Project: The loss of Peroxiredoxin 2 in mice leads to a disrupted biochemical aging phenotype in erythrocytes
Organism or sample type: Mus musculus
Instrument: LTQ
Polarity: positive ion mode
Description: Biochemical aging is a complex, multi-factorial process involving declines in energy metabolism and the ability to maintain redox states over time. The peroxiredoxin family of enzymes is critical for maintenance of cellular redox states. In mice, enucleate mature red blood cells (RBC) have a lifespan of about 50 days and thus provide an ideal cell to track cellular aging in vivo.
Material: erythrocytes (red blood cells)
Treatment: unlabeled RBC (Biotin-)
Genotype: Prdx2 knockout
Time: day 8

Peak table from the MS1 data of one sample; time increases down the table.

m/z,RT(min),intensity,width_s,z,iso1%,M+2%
270.2,5.35,2.5e4,12,-,-,-
732.6,5.35,2.4e4,8,-,-,-
830.0,5.35,2.3e4,3,-,-,-
505.5,5.35,2.1e4,2,-,-,-
714.3,5.35,2.0e4,6,-,-,-
701.8,5.35,2.0e4,6,-,-,-
843.0,5.35,1.8e4,4,-,-,-
748.9,5.35,1.7e4,2,-,-,-
516.3,5.35,1.5e4,4,-,-,-
513.4,5.35,1.5e4,7,-,-,-
176.1,5.35,1.0e4,6,-,-,-
403.2,5.36,6.9e4,2,-,-,-
439.4,5.36,4.4e4,4,-,-,-
759.6,5.36,2.5e4,4,-,-,-
644.5,5.36,2.3e4,3,-,-,-
583.3,5.36,2.2e4,2,-,-,-
805.7,5.36,2.1e4,3,-,-,-
788.2,5.36,2.1e4,4,-,-,-
813.5,5.36,1.9e4,8,-,-,-
864.7,5.36,1.7e4,8,-,-,-
672.2,5.36,1.6e4,3,-,-,-
838.9,5.36,1.6e4,4,-,-,-
425.3,5.36,5.2e4,2,-,-,-
668.6,5.36,4.5e4,2,1,55,-
437.2,5.36,3.7e4,14,-,-,-
404.1,5.36,3.7e4,4,-,-,-
749.9,5.36,3.4e4,5,1,56,-
462.3,5.36,3.1e4,4,-,-,-
465.1,5.36,2.7e4,10,-,-,-
100.2,5.36,2.4e4,19,-,-,-
556.4,5.36,2.3e4,2,-,-,-
752.1,5.36,2.2e4,8,-,-,-
483.2,5.36,2.1e4,9,-,-,-
695.6,5.36,2.1e4,5,-,-,-
600.6,5.36,1.8e4,3,-,-,-
612.0,5.36,1.7e4,3,-,-,-
453.1,5.36,1.4e4,2,-,-,-
785.6,5.37,6.9e4,3,1,46,-
379.3,5.37,5.0e4,3,-,-,-
437.9,5.37,4.0e4,5,-,-,-
349.2,5.37,3.0e4,6,-,-,-
859.3,5.37,2.5e4,4,-,-,-
694.3,5.37,2.1e4,4,-,-,-
733.3,5.37,1.6e4,3,-,-,-
515.5,5.37,1.5e4,4,-,-,-
799.2,5.37,1.5e4,3,-,-,-
882.7,5.37,1.2e4,4,-,-,-
122.3,5.37,1.1e4,4,-,-,-
743.5,5.37,6.8e4,8,-,-,-
289.3,5.37,6.7e4,4,-,-,-
287.3,5.37,6.2e4,4,-,-,-
814.3,5.37,4.8e4,4,-,-,-
689.2,5.37,3.5e4,3,-,-,-
241.2,5.37,3.5e4,9,-,-,-
716.3,5.37,2.8e4,3,-,-,-
537.3,5.37,2.2e4,6,-,-,-
708.3,5.37,1.7e4,3,-,-,-
650.7,5.37,1.7e4,3,-,-,-
682.5,5.37,1.3e4,4,-,-,-
541.4,5.37,1.2e4,4,-,-,-
191.1,5.37,1.2e4,6,-,-,-
767.8,5.38,6.2e4,8,-,-,-
114.2,5.38,3.5e4,3,-,-,-
310.2,5.38,2.9e4,16,-,-,-
876.5,5.38,2.5e4,6,-,-,-
620.4,5.38,2.5e4,3,-,-,-
664.6,5.38,2.4e4,2,-,-,-
629.5,5.38,1.5e4,4,-,-,-
220.2,5.38,1.5e4,9,-,-,-
559.3,5.38,1.2e4,4,-,-,-
845.6,5.38,1.1e4,3,-,-,-
193.1,5.38,1.1e4,7,-,-,-
392.1,5.39,5.2e4,20,-,-,-
700.2,5.39,3.1e4,7,-,-,-
282.2,5.39,2.2e4,18,-,-,-
481.3,5.39,2.0e4,7,-,-,-
264.2,5.40,5.0e4,2,-,-,-
446.3,5.40,2.7e4,9,-,-,-
672.7,5.40,2.6e4,3,-,-,-
717.8,5.40,2.5e4,2,-,-,-
253.3,5.40,2.4e4,5,-,-,-
636.2,5.40,2.3e4,6,-,-,-
616.4,5.40,2.0e4,5,-,-,-
188.1,5.40,2.0e4,4,-,-,-
492.2,5.40,1.8e4,5,-,-,-
850.2,5.40,1.7e4,4,-,-,-
564.2,5.40,1.2e4,3,-,-,-
469.4,5.40,5.0e4,3,-,-,-
299.2,5.40,4.9e4,15,-,-,-
447.2,5.40,4.5e4,7,-,-,-
700.3,5.40,3.6e4,2,-,-,-
236.2,5.40,3.4e4,2,-,-,-
306.2,5.40,3.0e4,4,-,-,-
698.3,5.40,3.0e4,5,1,66,-
667.7,5.40,3.0e4,4,-,-,-
250.2,5.40,2.1e4,8,-,-,-
657.3,5.40,2.0e4,6,-,-,-
621.5,5.40,1.9e4,4,-,-,-
666.5,5.40,1.8e4,3,-,-,-
776.5,5.40,1.3e4,3,-,-,-
804.5,5.41,6.9e4,5,1,65,-
390.4,5.41,5.5e4,12,-,-,-
843.6,5.41,4.6e4,2,1,66,-
393.3,5.41,3.3e4,6,-,-,-
963.5,5.41,2.6e4,4,-,-,-
493.5,5.41,2.5e4,3,-,-,-
208.2,5.41,2.3e4,10,-,-,-
514.3,5.41,2.0e4,2,-,-,-
755.0,5.41,1.8e4,3,-,-,-
145.1,5.41,1.6e4,3,-,-,-
884.9,5.41,1.1e4,3,-,-,-
394.4,5.42,6.4e4,10,-,-,-
488.2,5.42,6.2e4,3,1,51,-
316.2,5.42,6.1e4,9,-,-,-
410.3,5.42,5.3e4,8,-,-,-
534.2,5.42,4.9e4,3,-,-,-
746.8,5.42,4.0e4,5,1,52,-
452.2,5.42,2.7e4,5,-,-,-
685.3,5.42,2.2e4,6,-,-,-
650.4,5.42,1.4e4,2,-,-,-
675.4,5.42,1.3e4,3,-,-,-
705.5,5.42,1.1e4,4,-,-,-
445.2,5.42,4.7e4,7,-,-,-
224.2,5.42,3.2e4,12,-,-,-
174.2,5.42,2.6e4,17,-,-,-
793.7,5.42,2.6e4,4,-,-,-
905.3,5.42,2.3e4,4,-,-,-
612.3,5.42,2.0e4,5,-,-,-
861.5,5.42,1.9e4,4,1,68,-
971.0,5.42,1.8e4,4,-,-,-
751.5,5.42,1.6e4,3,-,-,-
799.7,5.42,1.6e4,4,-,-,-
631.9,5.42,1.4e4,4,-,-,-
669.9,5.42,1.3e4,2,-,-,-
190.2,5.42,1.0e4,2,-,-,-
568.3,5.43,7.0e4,3,1,42,-
635.2,5.43,4.0e4,6,-,-,-
336.2,5.43,3.9e4,4,-,-,-
374.2,5.43,3.8e4,3,-,-,-
351.3,5.43,3.2e4,6,-,-,-
875.7,5.43,2.1e4,3,-,-,-
529.3,5.43,2.0e4,13,-,-,-
872.5,5.43,1.9e4,3,-,-,-
584.3,5.43,1.9e4,3,-,-,-
593.3,5.43,1.5e4,6,-,-,-
460.4,5.44,5.0e4,2,-,-,-
475.4,5.44,5.0e4,1,-,-,-
495.3,5.44,1.9e4,7,-,-,-
613.4,5.44,1.9e4,3,-,-,-
600.2,5.44,1.9e4,3,-,-,-
811.5,5.44,6.3e4,7,-,-,-
422.0,5.44,6.0e4,2,-,-,-
263.3,5.44,5.7e4,2,-,-,-
363.0,5.44,4.2e4,3,-,-,-
455.2,5.44,3.3e4,4,-,-,-
255.2,5.44,3.2e4,6,-,-,-
494.3,5.44,2.9e4,4,-,-,-
800.6,5.44,2.5e4,4,-,-,-
824.2,5.44,2.3e4,5,-,-,-
558.3,5.44,2.2e4,6,-,-,-
874.4,5.44,2.1e4,4,-,-,-
870.5,5.44,1.6e4,3,-,-,-
891.3,5.44,1.6e4,3,-,-,-
602.8,5.44,1.3e4,2,-,-,-
456.2,5.45,6.1e4,2,-,-,-
771.8,5.45,4.3e4,6,-,-,-
457.2,5.45,4.0e4,1,-,-,-
854.5,5.45,3.8e4,5,-,-,-
461.3,5.45,3.1e4,3,-,-,-
453.2,5.45,2.3e4,5,-,-,-
697.4,5.45,1.8e4,5,-,-,-
118.3,5.45,1.4e4,3,-,-,-
317.4,5.45,6.9e4,4,-,-,-
152.2,5.45,6.3e4,29,-,-,-
554.3,5.45,5.8e4,3,-,-,-
654.3,5.45,4.7e4,1,-,-,-
500.2,5.45,4.2e4,2,-,-,-
637.2,5.45,4.0e4,2,-,-,-
103.2,5.45,3.8e4,21,-,-,-
539.3,5.45,3.6e4,2,-,-,-
778.3,5.45,3.5e4,5,-,-,-
841.4,5.45,3.0e4,6,-,-,-
535.3,5.45,2.4e4,5,-,-,-
860.7,5.45,2.4e4,3,-,-,-
696.1,5.45,2.1e4,5,-,-,-
540.3,5.45,2.1e4,6,-,-,-
776.4,5.45,1.9e4,2,-,-,-
221.3,5.45,1.7e4,5,-,-,-
859.8,5.45,1.7e4,2,-,-,-
877.5,5.45,1.7e4,11,-,-,-
708.9,5.45,1.5e4,4,-,-,-
571.2,5.45,1.5e4,3,-,-,-
166.1,5.46,5.1e4,20,-,-,-
553.5,5.46,5.0e4,2,-,-,-
449.4,5.46,4.2e4,8,-,-,-
638.0,5.46,3.9e4,3,-,-,-
683.5,5.46,3.7e4,3,-,-,-
647.2,5.46,3.2e4,3,-,-,-
840.5,5.46,2.9e4,2,-,-,-
639.5,5.46,2.6e4,6,-,-,-
804.8,5.46,2.4e4,3,-,-,-
652.5,5.46,2.1e4,9,-,-,-
862.7,5.46,2.0e4,3,-,-,-
611.1,5.46,1.6e4,3,-,-,-
672.7,5.46,1.3e4,2,-,-,-
784.5,5.47,7.2e4,11,-,-,-
424.1,5.47,6.2e4,2,-,-,-
552.4,5.47,5.2e4,2,-,-,-
740.2,5.47,5.0e4,5,-,-,-
511.3,5.47,4.3e4,3,-,-,-
595.4,5.47,4.2e4,2,-,-,-
408.3,5.47,4.0e4,3,-,-,-
725.2,5.47,3.4e4,3,-,-,-
677.7,5.47,3.3e4,2,-,-,-
752.6,5.47,3.1e4,4,-,-,-
342.2,5.47,2.9e4,15,-,-,-
718.5,5.47,2.9e4,4,-,-,-
703.6,5.47,2.6e4,9,-,-,-
736.6,5.47,2.1e4,2,-,-,-
743.5,5.47,2.1e4,2,-,-,-
866.5,5.47,2.0e4,5,-,-,-
777.4,5.47,1.8e4,2,-,-,-
844.7,5.47,1.8e4,3,-,-,-
693.2,5.47,1.6e4,3,-,-,-
413.4,5.47,6.9e4,5,-,-,-
551.5,5.47,6.9e4,4,-,-,-
326.2,5.47,6.8e4,2,-,-,-
838.2,5.47,3.9e4,2,-,-,-
814.4,5.47,3.7e4,3,-,-,-
608.2,5.47,3.3e4,4,-,-,-
578.5,5.47,2.9e4,3,-,-,-
488.4,5.47,2.5e4,3,-,-,-
598.1,5.47,2.0e4,2,-,-,-
733.6,5.47,1.9e4,7,-,-,-
673.4,5.47,1.9e4,4,-,-,-
222.2,5.47,1.6e4,3,-,-,-
338.1,5.48,7.1e4,3,-,-,-
371.2,5.48,6.3e4,2,-,-,-
365.2,5.48,5.8e4,5,-,-,-
375.3,5.48,5.6e4,3,-,-,-
741.3,5.48,5.1e4,3,-,-,-
369.5,5.48,4.9e4,2,-,-,-
310.1,5.48,3.9e4,3,-,-,-
228.3,5.48,3.8e4,3,-,-,-
364.1,5.48,3.5e4,7,-,-,-
719.4,5.48,3.5e4,3,-,-,-
641.8,5.48,3.4e4,5,-,-,-
646.4,5.48,3.4e4,6,-,-,-
489.5,5.48,3.3e4,7,-,-,-
462.1,5.48,3.3e4,5,-,-,-
645.4,5.48,3.0e4,3,-,-,-
825.3,5.48,2.9e4,5,-,-,-
623.5,5.48,2.7e4,3,-,-,-
854.1,5.48,2.6e4,4,-,-,-
717.2,5.48,2.6e4,3,-,-,-
760.9,5.48,2.3e4,2,-,-,-
849.6,5.48,2.3e4,10,-,-,-
764.7,5.48,2.2e4,5,-,-,-
739.2,5.48,2.1e4,5,-,-,-
880.0,5.48,1.8e4,3,-,-,-
714.5,5.48,1.8e4,4,-,-,-
716.4,5.48,1.6e4,7,-,-,-
266.2,5.48,1.5e4,2,-,-,-
147.2,5.49,4.5e4,23,-,-,-
512.2,5.49,4.2e4,7,-,-,-
483.3,5.49,3.9e4,4,-,-,-
475.4,5.49,3.3e4,2,-,-,-
779.5,5.49,3.1e4,4,-,-,-
510.3,5.49,2.8e4,4,-,-,-
406.4,5.49,2.7e4,3,-,-,-
658.7,5.49,1.5e4,7,-,-,-
373.3,5.49,2.5e4,6,-,-,-
625.8,5.49,2.5e4,4,-,-,-
649.8,5.49,2.4e4,3,-,-,-
133.1,5.49,2.2e4,25,-,-,-
656.3,5.49,2.1e4,3,-,-,-
501.3,5.49,2.0e4,2,-,-,-
619.3,5.49,1.7e4,3,-,-,-
563.3,5.49,1.6e4,4,-,-,-
684.3,5.49,1.6e4,8,-,-,-
537.3,5.49,1.5e4,2,-,-,-
748.8,5.49,1.0e4,2,-,-,-
850.4,5.50,5.9e4,2,1,64,-
505.3,5.50,4.7e4,3,-,-,-
852.5,5.50,3.5e4,2,-,-,-
780.4,5.50,3.0e4,7,-,-,-
570.3,5.50,2.9e4,7,-,-,-
514.3,5.50,2.1e4,9,-,-,-
184.2,5.50,1.8e4,9,-,-,-
321.2,5.51,6.4e4,6,-,-,-
477.5,5.51,6.2e4,3,-,-,-
203.1,5.51,4.1e4,47,-,-,-
692.3,5.51,2.9e4,4,-,-,-
491.5,5.51,2.4e4,9,-,-,-
220.1,5.51,2.1e4,3,-,-,-
513.3,5.51,2.0e4,8,-,-,-
750.8,5.51,1.9e4,5,-,-,-
446.2,5.51,1.9e4,5,-,-,-
158.2,5.51,1.7e4,6,-,-,-
487.5,5.51,1.6e4,8,-,-,-
176.2,5.51,1.5e4,5,-,-,-
516.3,5.51,5.8e4,2,-,-,-
607.5,5.51,5.4e4,4,1,43,-
796.6,5.51,5.2e4,8,-,-,-
560.4,5.51,4.1e4,3,-,-,-
604.3,5.51,3.5e4,2,1,54,-
499.3,5.51,2.6e4,9,-,-,-
809.8,5.51,2.5e4,3,-,-,-
912.4,5.51,1.9e4,4,-,-,-
149.2,5.51,1.5e4,5,-,-,-
826.5,5.51,1.1e4,5,-,-,-
191.1,5.51,1.0e4,4,-,-,-
101.2,5.52,6.5e4,47,-,-,-
476.3,5.52,4.4e4,3,-,-,-
842.6,5.52,3.4e4,3,-,-,-
278.4,5.52,3.4e4,2,-,-,-
517.4,5.52,3.2e4,5,-,-,-
596.2,5.52,2.5e4,4,-,-,-
694.3,5.52,2.2e4,3,-,-,-
249.2,5.52,2.1e4,5,-,-,-
674.4,5.52,1.8e4,11,-,-,-
963.8,5.52,1.8e4,2,-,-,-
610.5,5.52,1.7e4,4,-,-,-
296.1,5.52,1.7e4,6,-,-,-
170.2,5.52,1.3e4,8,-,-,-
812.5,5.53,5.5e4,6,-,-,-
752.3,5.53,3.4e4,9,-,-,-
864.5,5.53,3.2e4,2,-,-,-
403.9,5.53,2.9e4,3,-,-,-
214.1,5.53,1.5e4,2,-,-,-
259.3,5.53,1.5e4,13,-,-,-
262.2,5.53,1.3e4,9,-,-,-
718.1,5.53,1.2e4,3,-,-,-
148.3,5.53,1.1e4,2,-,-,-
568.3,5.53,1.1e4,3,-,-,-
306.5,5.53,5.9e4,4,-,-,-
723.2,5.53,5.0e4,4,1,43,-
484.2,5.53,4.0e4,7,-,-,-
327.3,5.53,3.5e4,10,-,-,-
689.4,5.53,2.8e4,5,-,-,-
781.5,5.53,2.4e4,5,-,-,-
525.5,5.53,2.1e4,6,-,-,-
190.2,5.53,1.9e4,8,-,-,-
900.0,5.53,1.3e4,4,-,-,-
635.3,5.54,6.9e4,4,-,-,-
344.1,5.54,6.2e4,4,-,-,-
466.2,5.54,5.5e4,4,1,46,-
483.5,5.54,3.6e4,4,-,-,-
349.2,5.54,3.5e4,2,-,-,-
649.5,5.54,3.3e4,2,-,-,-
862.5,5.54,3.0e4,3,-,-,-
890.3,5.54,3.0e4,13,-,-,-
876.6,5.54,2.9e4,5,-,-,-
644.3,5.54,2.7e4,6,-,-,-
837.6,5.54,2.7e4,9,-,-,-
638.6,5.54,2.4e4,4,-,-,-
628.4,5.54,2.4e4,4,-,-,-
574.3,5.54,2.2e4,5,-,-,-
536.4,5.54,1.8e4,4,-,-,-
576.2,5.54,1.4e4,2,-,-,-
501.5,5.54,1.3e4,3,-,-,-
845.8,5.54,1.2e4,4,-,-,-
755.8,5.55,6.8e4,4,-,-,-
335.1,5.55,6.7e4,2,-,-,-
782.5,5.55,6.6e4,2,-,-,-
636.4,5.55,6.0e4,7,1,62,-
820.5,5.55,6.0e4,2,1,52,-
337.2,5.55,4.7e4,4,-,-,-
648.4,5.55,4.3e4,4,-,-,-
822.4,5.55,3.8e4,2,-,-,-
802.6,5.55,3.5e4,2,1,63,-
840.4,5.55,3.5e4,3,-,-,-
798.5,5.55,2.7e4,5,-,-,-
612.3,5.55,2.7e4,4,-,-,-
878.3,5.55,2.3e4,4,-,-,-
841.0,5.55,2.2e4,3,-,-,-
653.6,5.55,2.0e4,4,-,-,-
237.3,5.55,1.8e4,8,-,-,-
265.3,5.55,1.4e4,8,-,-,-
537.4,5.55,1.4e4,3,-,-,-
468.3,5.55,4.8e4,2,-,-,-
586.1,5.55,3.9e4,2,-,-,-
473.5,5.55,3.4e4,2,-,-,-
378.5,5.55,3.1e4,2,-,-,-
901.0,5.55,2.9e4,3,1,91,-
837.8,5.55,2.5e4,3,-,-,-
799.6,5.55,2.4e4,3,-,-,-
813.5,5.55,2.3e4,7,-,-,-
698.4,5.55,2.3e4,3,-,-,-
797.9,5.55,2.2e4,3,-,-,-
884.3,5.55,2.0e4,3,-,-,-
667.8,5.55,1.9e4,5,-,-,-
624.5,5.55,1.6e4,6,-,-,-
591.0,5.55,1.1e4,6,-,-,-
424.3,5.56,6.3e4,2,-,-,-
729.5,5.56,5.7e4,2,-,-,-
429.4,5.56,5.5e4,2,-,-,-
477.9,5.56,4.2e4,3,-,-,-
578.3,5.56,2.8e4,3,-,-,-
351.2,5.56,2.3e4,8,-,-,-
